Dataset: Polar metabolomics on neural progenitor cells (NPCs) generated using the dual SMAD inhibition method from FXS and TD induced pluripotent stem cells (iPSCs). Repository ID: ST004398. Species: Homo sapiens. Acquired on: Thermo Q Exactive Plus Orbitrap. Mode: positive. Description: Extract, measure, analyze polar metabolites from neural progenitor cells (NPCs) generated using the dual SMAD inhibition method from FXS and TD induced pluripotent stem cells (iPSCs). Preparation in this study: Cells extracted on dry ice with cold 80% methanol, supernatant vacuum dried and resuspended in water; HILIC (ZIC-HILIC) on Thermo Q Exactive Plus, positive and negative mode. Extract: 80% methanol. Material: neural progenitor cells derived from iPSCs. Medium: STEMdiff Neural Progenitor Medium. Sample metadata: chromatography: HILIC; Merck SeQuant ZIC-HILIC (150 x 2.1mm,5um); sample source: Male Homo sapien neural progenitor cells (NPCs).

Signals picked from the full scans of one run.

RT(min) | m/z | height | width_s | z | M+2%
13.30 | 115.076 | 4.4e4 | 11 | - | -
13.32 | 167.082 | 6.5e4 | 29 | - | -
13.32 | 175.046 | 5.9e4 | 20 | - | -
13.32 | 204.007 | 5.0e4 | 45 | - | -
13.32 | 150.103 | 4.6e4 | 11 | - | -
13.34 | 95.050 | 5.0e4 | 20 | - | -
13.34 | 197.117 | 4.5e4 | 40 | - | -
13.34 | 142.142 | 4.5e4 | 102 | - | -
13.34 | 229.235 | 3.9e4 | 13 | - | -
13.34 | 183.149 | 3.8e4 | 32 | - | -
13.37 | 147.113 | 3.9e5 | 58 | - | -
13.37 | 104.107 | 2.4e5 | 10 | - | -
13.37 | 130.123 | 5.0e4 | 14 | - | -
13.37 | 99.067 | 4.7e4 | 39 | - | -
13.37 | 207.138 | 4.4e4 | 29 | - | -
13.37 | 125.060 | 4.0e4 | 32 | - | -
13.37 | 196.118 | 3.8e4 | 13 | - | -
13.37 | 125.096 | 3.5e4 | 6 | - | -
13.39 | 175.094 | 9.4e4 | 11 | - | -
13.39 | 120.089 | 5.2e4 | 72 | - | -
13.39 | 156.149 | 4.5e4 | 14 | - | -
13.39 | 181.097 | 4.0e4 | 21 | - | -
13.42 | 109.065 | 4.7e4 | 13 | - | -
13.42 | 197.153 | 4.7e4 | 13 | - | -
13.42 | 258.170 | 3.9e4 | 11 | - | -
13.44 | 144.077 | 5.8e4 | 86 | - | -
13.44 | 133.086 | 5.1e4 | 22 | - | -
13.44 | 167.118 | 4.4e4 | 31 | - | -
13.46 | 111.044 | 6.1e4 | 180 | - | -
13.46 | 97.085 | 5.0e4 | 14 | - | -
13.46 | 171.157 | 4.5e4 | 39 | - | -
13.46 | 121.101 | 4.3e4 | 66 | - | -
13.46 | 213.094 | 3.7e4 | 13 | - | -
13.49 | 242.999 | 7.6e4 | 132 | - | -
13.49 | 84.064 | 4.1e4 | 16 | - | -
13.49 | 198.149 | 3.9e4 | 13 | - | -
13.51 | 303.921 | 6.7e4 | 98 | - | -
13.51 | 142.052 | 5.2e4 | 7 | - | -
13.51 | 191.092 | 4.0e4 | 46 | - | -
13.54 | 238.180 | 5.5e4 | 39 | - | -
13.56 | 182.118 | 5.2e4 | 53 | - | -
13.56 | 78.956 | 3.2e4 | 9 | - | -
13.58 | 398.232 | 4.8e4 | 50 | - | -
13.58 | 322.992 | 3.8e4 | 22 | - | -
13.61 | 417.376 | 4.1e4 | 52 | - | -
13.63 | 168.946 | 5.0e4 | 14 | - | -
13.63 | 302.966 | 4.9e4 | 46 | - | -
13.63 | 301.932 | 4.6e4 | 10 | - | -
13.66 | 340.884 | 5.5e4 | 48 | - | -
13.66 | 109.065 | 5.0e4 | 49 | - | -
13.66 | 226.904 | 4.9e4 | 45 | - | -
13.66 | 281.939 | 4.6e4 | 32 | - | -
13.66 | 239.932 | 4.5e4 | 14 | - | -
13.68 | 115.050 | 4.3e4 | 19 | - | -
13.68 | 129.070 | 3.6e4 | 7 | - | -
13.68 | 284.295 | 3.6e4 | 20 | - | -
13.68 | 176.092 | 3.5e4 | 16 | - | -
13.70 | 160.181 | 4.6e4 | 39 | - | -
13.73 | 187.180 | 5.4e4 | 262 | - | -
13.73 | 211.169 | 4.6e4 | 10 | - | -
13.73 | 190.126 | 4.6e4 | 12 | - | -
13.73 | 275.175 | 4.1e4 | 40 | - | -
13.73 | 218.139 | 3.8e4 | 17 | - | -
13.75 | 215.154 | 5.5e4 | 9 | - | -
13.75 | 222.149 | 3.9e4 | 17 | - | -
13.75 | 260.997 | 3.4e4 | 13 | - | -
13.78 | 183.975 | 5.7e4 | 102 | - | -
13.78 | 180.044 | 3.8e4 | 19 | - | -
13.78 | 277.180 | 3.4e4 | 17 | - | -
13.78 | 124.004 | 3.3e4 | 27 | - | -
13.78 | 253.216 | 3.2e4 | 16 | - | -
13.80 | 223.954 | 1.5e5 | 199 | - | -
13.80 | 217.950 | 8.8e4 | 113 | - | -
13.80 | 252.163 | 5.0e4 | 16 | - | -
13.80 | 125.096 | 4.8e4 | 14 | - | -
13.80 | 123.051 | 3.2e4 | 17 | - | -
13.82 | 168.946 | 4.4e4 | 6 | - | -
13.85 | 201.973 | 2.0e5 | 182 | - | -
13.85 | 238.180 | 5.4e4 | 36 | - | -
13.85 | 95.050 | 4.5e4 | 66 | - | -
13.85 | 153.066 | 3.4e4 | 13 | - | -
13.85 | 213.094 | 3.4e4 | 12 | - | -
13.87 | 166.123 | 4.8e4 | 50 | - | -
13.87 | 142.052 | 4.3e4 | 9 | - | -
13.87 | 212.128 | 4.3e4 | 10 | - | -
13.87 | 74.099 | 4.2e4 | 19 | - | -
13.87 | 337.934 | 3.7e4 | 16 | - | -
13.90 | 150.066 | 4.0e4 | 17 | - | -
13.90 | 254.175 | 3.3e4 | 7 | - | -
13.90 | 137.096 | 3.2e4 | 16 | - | -
13.92 | 285.200 | 3.9e4 | 32 | - | -
13.92 | 238.167 | 3.5e4 | 22 | - | -
13.94 | 255.232 | 4.9e4 | 43 | - | -
13.94 | 115.076 | 4.6e4 | 26 | - | -
13.94 | 211.169 | 3.5e4 | 7 | - | -
13.94 | 251.070 | 2.8e4 | 12 | - | -
13.97 | 106.087 | 5.1e4 | 63 | - | -
13.97 | 171.101 | 3.9e4 | 10 | - | -
13.97 | 120.089 | 3.7e4 | 10 | - | -
13.99 | 132.077 | 4.2e5 | 6 | - | -
13.99 | 147.076 | 3.7e5 | 6 | - | -
13.99 | 239.106 | 3.0e5 | 7 | - | -
13.99 | 124.052 | 4.5e4 | 49 | - | -
13.99 | 111.081 | 4.4e4 | 14 | - | -
13.99 | 91.030 | 4.3e4 | 55 | - | -
14.02 | 165.071 | 4.4e4 | 84 | - | -
14.02 | 244.033 | 3.4e4 | 17 | - | -
14.02 | 190.126 | 3.4e4 | 12 | - | -
14.02 | 123.060 | 3.4e4 | 20 | - | -
14.06 | 82.066 | 5.0e4 | 53 | - | -
14.06 | 127.075 | 3.5e4 | 16 | - | -
14.06 | 227.127 | 3.3e4 | 9 | - | -
14.09 | 158.922 | 5.1e4 | 68 | - | -
14.09 | 115.054 | 3.9e4 | 42 | - | -
14.09 | 204.123 | 3.8e4 | 43 | - | -
14.09 | 182.092 | 3.6e4 | 13 | - | -
14.09 | 108.081 | 3.5e4 | 23 | - | -
14.11 | 133.086 | 3.8e4 | 14 | - | -
14.11 | 239.932 | 3.8e4 | 12 | - | -
14.14 | 123.092 | 5.2e4 | 58 | - | -
14.14 | 163.033 | 4.3e4 | 62 | - | -
14.14 | 202.144 | 4.1e4 | 29 | - | -
14.14 | 140.071 | 3.8e4 | 33 | - | -
14.14 | 183.113 | 2.9e4 | 6 | - | -
14.16 | 273.960 | 4.9e4 | 16 | - | -
14.16 | 115.050 | 4.2e4 | 26 | - | -
14.16 | 297.242 | 3.9e4 | 25 | - | -
14.16 | 255.159 | 3.2e4 | 27 | - | -
14.16 | 284.294 | 3.0e4 | 7 | - | -
14.19 | 120.089 | 4.0e4 | 12 | - | -
14.19 | 182.009 | 3.3e4 | 16 | - | -
14.21 | 142.052 | 5.3e4 | 27 | - | -
14.21 | 222.149 | 3.5e4 | 14 | - | -
14.23 | 228.196 | 4.2e4 | 10 | - | -
14.23 | 150.066 | 3.9e4 | 20 | - | -
14.23 | 171.157 | 3.9e4 | 16 | - | -
14.23 | 135.067 | 3.4e4 | 12 | - | -
14.26 | 226.904 | 4.6e4 | 10 | - | -
14.26 | 99.067 | 4.3e4 | 32 | - | -
14.26 | 129.070 | 3.8e4 | 10 | - | -
14.28 | 197.117 | 3.8e4 | 16 | - | -
14.28 | 325.143 | 3.4e4 | 19 | - | -
14.28 | 127.112 | 3.1e4 | 19 | - | -
14.31 | 155.982 | 3.6e4 | 7 | - | -
14.31 | 255.195 | 3.6e4 | 13 | - | -
14.35 | 171.138 | 3.9e4 | 27 | - | -
14.35 | 257.152 | 3.6e4 | 12 | - | -
14.35 | 251.070 | 3.6e4 | 17 | - | -
14.38 | 113.060 | 4.9e4 | 78 | - | -
14.38 | 171.157 | 4.2e4 | 62 | - | -
14.38 | 125.096 | 3.9e4 | 14 | - | -
14.38 | 219.989 | 3.7e4 | 14 | - | -
14.40 | 186.222 | 5.0e4 | 72 | - | -
14.40 | 130.123 | 4.8e4 | 75 | - | -
14.40 | 389.345 | 4.7e4 | 49 | - | -
14.40 | 191.093 | 4.4e4 | 20 | - | -
14.40 | 176.093 | 4.0e4 | 38 | - | -
14.43 | 75.064 | 3.5e4 | 7 | - | -
14.43 | 115.076 | 3.4e4 | 7 | - | -
14.45 | 259.963 | 4.9e4 | 32 | - | -
14.45 | 211.169 | 4.4e4 | 27 | - | -
14.45 | 166.123 | 4.2e4 | 23 | - | -
14.45 | 180.044 | 3.7e4 | 16 | - | -
14.45 | 93.070 | 3.1e4 | 14 | - | -
14.47 | 101.035 | 4.9e4 | 74 | - | -
14.50 | 190.050 | 5.7e4 | 143 | - | -
14.50 | 184.133 | 4.4e4 | 115 | - | -
14.50 | 275.175 | 3.5e4 | 6 | - | -
14.52 | 417.377 | 4.1e4 | 20 | - | -
14.52 | 165.102 | 3.3e4 | 9 | - | -
14.55 | 157.080 | 7.4e4 | 29 | - | -
14.55 | 268.212 | 4.7e4 | 9 | - | -
14.55 | 197.117 | 3.5e4 | 14 | - | -
14.55 | 185.128 | 3.0e4 | 13 | - | -
14.57 | 199.108 | 6.1e4 | 124 | - | -
14.57 | 125.060 | 4.8e4 | 56 | - | -
14.57 | 226.904 | 4.8e4 | 29 | - | -
14.57 | 151.075 | 4.6e4 | 23 | - | -
14.57 | 183.149 | 4.5e4 | 33 | - | -
14.57 | 239.932 | 3.8e4 | 17 | - | -
14.60 | 187.097 | 4.8e4 | 97 | - | -
14.60 | 190.126 | 4.1e4 | 32 | - | -
14.60 | 313.176 | 3.4e4 | 14 | - | -
14.62 | 97.085 | 4.2e4 | 84 | - | -
14.62 | 208.170 | 3.6e4 | 20 | - | -
14.62 | 297.242 | 3.4e4 | 12 | - | -
14.62 | 300.984 | 3.4e4 | 14 | - | -
14.64 | 182.093 | 3.9e4 | 10 | - | -
14.64 | 139.112 | 3.5e4 | 12 | - | -
14.64 | 159.100 | 3.3e4 | 17 | - | -
14.67 | 227.164 | 4.3e4 | 52 | - | -
14.69 | 162.076 | 4.9e4 | 97 | - | -
14.69 | 436.342 | 4.7e4 | 23 | - | -
14.69 | 82.066 | 4.2e4 | 16 | - | -
14.69 | 145.170 | 4.2e4 | 20 | - | -
14.69 | 75.094 | 3.6e4 | 17 | - | -
14.72 | 183.138 | 3.7e4 | 10 | - | -
14.74 | 302.966 | 4.3e4 | 27 | - | -
14.74 | 124.053 | 4.2e4 | 22 | - | -
14.74 | 244.902 | 4.2e4 | 16 | - | -
14.74 | 238.180 | 4.1e4 | 27 | - | -
14.76 | 191.093 | 4.7e4 | 39 | - | -
14.76 | 193.095 | 4.6e4 | 58 | - | -
14.79 | 142.061 | 4.8e4 | 153 | - | -
14.79 | 185.154 | 4.6e4 | 107 | - | -
14.79 | 238.167 | 4.2e4 | 22 | - | -
14.79 | 175.112 | 3.3e4 | 12 | - | -
14.81 | 164.107 | 5.1e4 | 182 | - | -
14.81 | 123.117 | 4.9e4 | 74 | - | -
14.81 | 257.153 | 4.9e4 | 38 | - | -
14.81 | 212.106 | 4.2e4 | 20 | - | -
14.84 | 216.123 | 5.2e4 | 179 | - | -
14.84 | 207.138 | 4.5e4 | 43 | - | -
14.84 | 274.944 | 4.1e4 | 33 | - | -
14.84 | 151.112 | 3.9e4 | 45 | - | -
14.84 | 132.077 | 3.7e4 | 20 | - | -
14.86 | 169.086 | 5.4e4 | 219 | - | -
14.86 | 236.164 | 5.0e4 | 123 | - | -
14.86 | 232.170 | 4.3e4 | 35 | - | -
14.86 | 222.149 | 4.1e4 | 23 | - | -
14.86 | 250.201 | 3.7e4 | 29 | - | -
14.86 | 91.095 | 3.6e4 | 10 | - | -
14.88 | 142.052 | 4.6e4 | 101 | - | -
14.88 | 389.345 | 4.1e4 | 19 | - | -
14.88 | 340.884 | 3.3e4 | 14 | - | -
14.91 | 167.082 | 5.1e4 | 115 | - | -
14.91 | 120.024 | 4.3e4 | 19 | - | -
14.91 | 194.126 | 3.9e4 | 13 | - | -
14.91 | 212.085 | 3.8e4 | 39 | - | -
14.91 | 93.070 | 3.5e4 | 16 | - | -
14.91 | 83.050 | 3.4e4 | 26 | - | -
14.96 | 215.154 | 6.2e4 | 74 | - | -
14.96 | 88.096 | 5.5e4 | 68 | - | -
14.96 | 277.180 | 3.7e4 | 10 | - | -
14.96 | 140.071 | 3.5e4 | 33 | - | -
14.98 | 183.149 | 4.0e4 | 32 | - | -
15.00 | 268.212 | 4.9e4 | 59 | - | -
15.00 | 254.175 | 4.8e4 | 30 | - | -
15.03 | 181.086 | 4.3e4 | 14 | - | -
15.03 | 436.342 | 4.3e4 | 14 | - | -
15.03 | 115.076 | 3.6e4 | 17 | - | -
15.05 | 195.974 | 4.6e4 | 152 | - | -
15.05 | 171.142 | 4.3e4 | 104 | - | -
15.05 | 127.123 | 3.4e4 | 32 | - | -
15.08 | 137.107 | 4.7e4 | 55 | - | -
15.10 | 150.103 | 5.1e4 | 51 | - | -
15.10 | 201.160 | 4.3e4 | 22 | - | -
15.10 | 142.142 | 4.1e4 | 22 | - | -
15.10 | 133.086 | 3.7e4 | 20 | - | -
15.12 | 173.129 | 5.0e4 | 91 | - | -
15.12 | 125.096 | 4.9e4 | 48 | - | -
15.12 | 229.236 | 4.4e4 | 12 | - | -
15.12 | 123.060 | 4.3e4 | 65 | - | -
15.12 | 147.055 | 4.3e4 | 30 | - | -
15.12 | 221.023 | 3.5e4 | 12 | - | -
15.15 | 232.169 | 3.8e4 | 23 | - | -
15.15 | 171.138 | 3.6e4 | 27 | - | -
15.17 | 165.102 | 4.1e4 | 19 | - | -
15.17 | 75.094 | 4.0e4 | 27 | - | -
15.17 | 176.093 | 3.8e4 | 30 | - | -
15.17 | 219.989 | 3.4e4 | 10 | - | -
15.17 | 259.963 | 3.2e4 | 6 | - | -
15.20 | 124.053 | 4.0e4 | 10 | - | -
15.22 | 153.066 | 5.2e4 | 130 | - | -
15.22 | 196.126 | 4.2e4 | 59 | - | -
15.22 | 197.128 | 4.0e4 | 6 | - | -
15.22 | 183.138 | 3.9e4 | 10 | - | -
15.22 | 111.081 | 3.6e4 | 14 | - | -
15.24 | 193.108 | 3.8e4 | 17 | - | -
15.24 | 225.185 | 3.6e4 | 14 | - | -
15.24 | 91.095 | 3.2e4 | 13 | - | -
15.27 | 129.070 | 4.4e4 | 12 | - | -
15.27 | 121.101 | 4.3e4 | 61 | - | -
15.27 | 82.066 | 4.0e4 | 20 | - | -
15.27 | 137.096 | 3.6e4 | 25 | - | -
15.29 | 166.123 | 4.5e4 | 63 | - | -
15.29 | 204.123 | 3.7e4 | 22 | - | -
15.29 | 238.167 | 3.2e4 | 7 | - | -
15.32 | 181.031 | 8.8e4 | 176 | - | -
15.32 | 157.170 | 4.4e4 | 26 | - | -
15.32 | 303.921 | 4.0e4 | 33 | - | -
15.32 | 222.149 | 3.8e4 | 30 | - | -
15.32 | 151.112 | 3.5e4 | 13 | - | -
15.32 | 213.112 | 3.3e4 | 14 | - | -
15.32 | 383.217 | 3.2e4 | 20 | - | -
15.34 | 254.175 | 5.1e4 | 12 | - | -
15.34 | 311.164 | 4.2e4 | 16 | - | -
15.34 | 297.242 | 3.6e4 | 9 | - | -
15.34 | 239.106 | 3.2e4 | 10 | - | -
15.34 | 438.841 | 3.1e4 | 7 | - | -
15.36 | 97.085 | 4.2e4 | 10 | - | -
15.36 | 108.081 | 4.0e4 | 25 | - | -
15.36 | 84.064 | 3.7e4 | 13 | - | -
15.39 | 150.066 | 4.8e4 | 40 | - | -
15.39 | 389.345 | 4.5e4 | 36 | - | -
15.39 | 197.117 | 4.5e4 | 81 | - | -
15.39 | 205.004 | 4.1e4 | 20 | - | -
15.39 | 155.982 | 4.0e4 | 42 | - | -
15.39 | 182.093 | 4.0e4 | 16 | - | -
15.41 | 256.263 | 3.2e4 | 14 | - | -
15.44 | 202.144 | 4.5e4 | 32 | - | -
15.46 | 285.200 | 5.3e4 | 25 | - | -
15.46 | 325.143 | 4.7e4 | 107 | - | -
15.46 | 157.086 | 4.1e4 | 13 | - | -
15.46 | 228.196 | 3.9e4 | 22 | - | -
15.46 | 257.153 | 3.6e4 | 12 | - | -
15.46 | 132.077 | 3.1e4 | 9 | - | -
15.51 | 197.008 | 5.8e4 | 176 | - | -
15.51 | 115.051 | 4.7e4 | 89 | - | -
15.51 | 135.067 | 3.8e4 | 7 | - | -
15.51 | 161.082 | 3.4e4 | 14 | - | -
15.53 | 187.097 | 4.6e4 | 30 | - | -
15.53 | 171.142 | 4.4e4 | 40 | - | -
15.53 | 198.950 | 3.8e4 | 14 | - | -
15.53 | 193.143 | 3.7e4 | 16 | - | -
15.56 | 101.035 | 5.4e4 | 61 | - | -
15.56 | 197.128 | 5.0e4 | 33 | - | -
15.56 | 199.133 | 4.5e4 | 84 | - | -
15.56 | 93.070 | 4.3e4 | 25 | - | -
15.56 | 141.077 | 3.3e4 | 14 | - | -
15.58 | 236.164 | 4.4e4 | 13 | - | -
15.58 | 219.989 | 3.3e4 | 17 | - | -
15.58 | 159.100 | 3.2e4 | 9 | - | -
15.61 | 346.982 | 3.3e4 | 12 | - | -
15.63 | 280.984 | 9.8e4 | 176 | - | -
15.68 | 239.106 | 3.9e4 | 14 | - | -
15.68 | 173.129 | 3.8e4 | 32 | - | -
15.68 | 284.295 | 3.8e4 | 14 | - | -
15.68 | 212.085 | 3.5e4 | 25 | - | -
15.68 | 123.092 | 3.3e4 | 17 | - | -
15.68 | 254.175 | 3.3e4 | 12 | - | -
15.70 | 179.990 | 5.5e4 | 59 | - | -
15.70 | 237.112 | 4.9e4 | 16 | - | -
15.70 | 181.097 | 4.1e4 | 17 | - | -
15.70 | 151.075 | 4.0e4 | 23 | - | -
15.73 | 311.945 | 8.1e4 | 107 | - | -
15.73 | 123.060 | 3.8e4 | 61 | - | -
15.73 | 84.064 | 3.8e4 | 12 | - | -
15.73 | 311.164 | 3.7e4 | 6 | - | -
15.73 | 97.085 | 3.7e4 | 39 | - | -
15.73 | 155.982 | 3.3e4 | 16 | - | -
15.73 | 93.070 | 3.3e4 | 17 | - | -
15.73 | 132.077 | 3.2e4 | 10 | - | -
15.75 | 257.967 | 5.1e4 | 97 | - | -
15.75 | 243.178 | 4.5e4 | 16 | - | -
15.77 | 238.167 | 5.1e4 | 10 | - | -
15.77 | 121.101 | 4.4e4 | 19 | - | -
15.77 | 161.082 | 3.8e4 | 9 | - | -
15.77 | 238.180 | 3.7e4 | 17 | - | -
15.77 | 183.138 | 3.5e4 | 7 | - | -
15.82 | 233.968 | 5.9e4 | 91 | - | -
15.82 | 227.164 | 4.5e4 | 23 | - | -
15.82 | 209.117 | 4.4e4 | 9 | - | -
15.82 | 198.124 | 4.2e4 | 7 | - | -
15.85 | 78.956 | 4.4e4 | 143 | - | -
15.85 | 205.004 | 3.6e4 | 10 | - | -
15.85 | 160.133 | 3.3e4 | 9 | - | -
15.87 | 143.048 | 6.0e4 | 183 | - | -
15.87 | 193.108 | 5.1e4 | 53 | - | -
15.87 | 140.071 | 4.7e4 | 52 | - | -
15.87 | 115.076 | 4.0e4 | 52 | - | -
15.87 | 201.160 | 3.6e4 | 10 | - | -
15.87 | 201.112 | 3.3e4 | 9 | - | -
15.89 | 82.066 | 4.8e4 | 20 | - | -
15.89 | 377.926 | 3.6e4 | 13 | - | -
15.89 | 190.126 | 3.5e4 | 13 | - | -
15.92 | 125.060 | 4.2e4 | 43 | - | -
15.92 | 225.148 | 4.1e4 | 9 | - | -
15.92 | 165.102 | 3.6e4 | 27 | - | -
15.94 | 219.989 | 4.9e4 | 33 | - | -
15.94 | 163.033 | 4.1e4 | 20 | - | -
15.99 | 454.869 | 6.2e4 | 175 | - | -
15.99 | 215.154 | 5.6e4 | 9 | - | -
15.99 | 228.196 | 3.9e4 | 14 | - | -
15.99 | 285.200 | 3.8e4 | 7 | - | -
15.99 | 186.008 | 3.8e4 | 29 | - | -
15.99 | 209.117 | 3.7e4 | 10 | - | -
15.99 | 275.175 | 3.7e4 | 17 | - | -
16.01 | 129.070 | 4.3e4 | 22 | - | -
16.01 | 476.852 | 3.9e4 | 13 | - | -
16.04 | 251.070 | 4.1e4 | 16 | - | -
16.04 | 85.040 | 3.8e4 | 7 | - | -
16.04 | 243.178 | 3.6e4 | 23 | - | -
16.04 | 184.097 | 3.6e4 | 16 | - | -
16.04 | 204.123 | 3.6e4 | 13 | - | -
16.06 | 116.053 | 5.2e4 | 113 | - | -
16.06 | 147.055 | 4.9e4 | 7 | - | -
16.06 | 208.170 | 4.2e4 | 61 | - | -
16.06 | 111.081 | 4.1e4 | 48 | - | -
16.06 | 202.144 | 4.0e4 | 16 | - | -
16.06 | 227.164 | 3.8e4 | 12 | - | -
16.06 | 122.970 | 3.5e4 | 13 | - | -
16.06 | 178.086 | 3.4e4 | 13 | - | -
16.09 | 207.138 | 5.5e4 | 52 | - | -
16.09 | 193.095 | 4.3e4 | 27 | - | -
16.09 | 194.126 | 3.8e4 | 10 | - | -
16.09 | 244.190 | 3.3e4 | 13 | - | -
16.11 | 378.900 | 7.1e4 | 91 | - | -
16.11 | 138.103 | 5.4e4 | 177 | - | -
16.11 | 198.950 | 4.0e4 | 12 | - | -
